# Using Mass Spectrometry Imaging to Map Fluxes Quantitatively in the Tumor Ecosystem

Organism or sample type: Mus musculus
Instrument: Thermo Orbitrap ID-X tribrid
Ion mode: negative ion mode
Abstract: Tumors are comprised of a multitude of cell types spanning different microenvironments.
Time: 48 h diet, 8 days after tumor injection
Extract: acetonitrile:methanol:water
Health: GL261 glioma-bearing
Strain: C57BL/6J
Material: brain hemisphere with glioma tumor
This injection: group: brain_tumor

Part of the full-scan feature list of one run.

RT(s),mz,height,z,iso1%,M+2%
761,90.028,4.0e3,-,-,-
761,179.056,2.4e3,-,-,-
761,114.020,1.5e3,-,-,-
763,92.022,8.7e3,1,9,-
763,157.123,6.1e3,-,-,-
763,74.025,2.9e3,-,-,-
763,78.967,1.6e3,-,-,-
763,112.040,1.4e3,-,-,-
765,178.051,5.2e3,-,-,-
765,172.958,4.4e3,-,-,-
765,96.960,3.2e3,-,-,-
765,129.056,2.0e3,-,-,-
765,410.859,1.9e3,-,-,-
765,91.030,1.4e3,-,-,-
765,88.004,1.4e3,-,-,-
767,191.020,1.7e4,1,11,-
767,95.980,8.5e3,-,-,-
767,96.977,7.4e3,-,-,-
767,125.900,5.3e3,-,-,-
767,91.021,5.2e3,-,-,-
767,91.040,4.5e3,-,-,-
767,166.957,3.0e3,-,-,-
767,724.831,2.8e3,-,-,-
767,568.840,2.2e3,-,-,-
767,114.936,1.8e3,-,-,-
769,122.967,1.6e3,-,-,-
769,408.888,1.4e3,-,-,-
771,410.849,1.7e3,-,-,-
772,94.992,5.5e3,-,-,-
772,125.900,5.5e3,-,-,-
772,123.901,1.8e3,-,-,-
772,571.830,1.7e3,-,-,-
772,255.229,1.4e3,-,-,-
774,123.902,1.4e4,-,-,-
774,90.971,5.6e3,-,-,-
774,88.988,2.2e3,-,-,-
776,95.980,1.0e4,-,-,-
776,570.848,9.7e3,-,-,-
776,166.054,7.8e3,-,-,-
776,133.014,7.2e3,-,-,-
